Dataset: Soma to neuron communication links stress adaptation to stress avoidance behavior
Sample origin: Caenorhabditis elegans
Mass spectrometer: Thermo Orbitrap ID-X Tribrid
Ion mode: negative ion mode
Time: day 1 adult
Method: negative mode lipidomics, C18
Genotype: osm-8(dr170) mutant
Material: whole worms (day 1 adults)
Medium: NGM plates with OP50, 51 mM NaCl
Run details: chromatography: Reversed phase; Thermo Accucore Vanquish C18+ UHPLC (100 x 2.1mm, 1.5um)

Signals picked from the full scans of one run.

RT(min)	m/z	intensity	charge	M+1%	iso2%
10.94	415.160	4.7e4	-	-	-
10.94	402.221	4.5e4	-	-	-
10.94	389.254	4.1e4	-	-	-
10.96	682.282	1.0e5	-	-	-
10.96	633.349	5.1e4	-	-	-
10.96	551.307	4.7e4	-	-	-
10.96	545.333	4.3e4	-	-	-
10.96	543.353	3.8e4	-	-	-
10.99	948.593	1.5e5	-	-	-
10.99	341.124	6.5e4	-	-	-
10.99	551.271	5.9e4	-	-	-
10.99	425.399	5.1e4	-	-	-
10.99	420.232	5.1e4	-	-	-
10.99	481.229	4.7e4	-	-	-
10.99	362.190	4.6e4	-	-	-
10.99	253.181	4.0e4	-	-	-
11.01	651.251	1.2e5	1	50	-
11.01	476.258	5.1e4	-	-	-
11.01	565.286	4.5e4	-	-	-
11.04	363.202	1.6e5	-	-	-
11.04	361.223	1.5e5	-	-	-
11.04	515.286	7.7e4	-	-	-
11.04	549.255	5.5e4	-	-	-
11.04	543.281	5.3e4	-	-	-
11.04	587.307	4.8e4	-	-	-
11.04	474.242	4.6e4	-	-	-
11.04	523.276	4.3e4	-	-	-
11.04	295.155	4.3e4	-	-	-
11.04	533.333	3.6e4	-	-	-
11.06	699.496	1.4e5	-	-	-
11.06	303.181	1.4e5	-	-	-
11.06	754.538	7.9e4	-	-	-
11.06	289.998	4.5e4	-	-	-
11.06	411.238	4.5e4	-	-	-
11.06	485.202	3.9e4	-	-	-
11.06	309.280	3.8e4	-	-	-
11.06	485.348	3.6e4	-	-	-
11.09	253.144	1.7e5	-	-	-
11.09	270.215	4.8e4	-	-	-
11.09	281.176	4.7e4	-	-	-
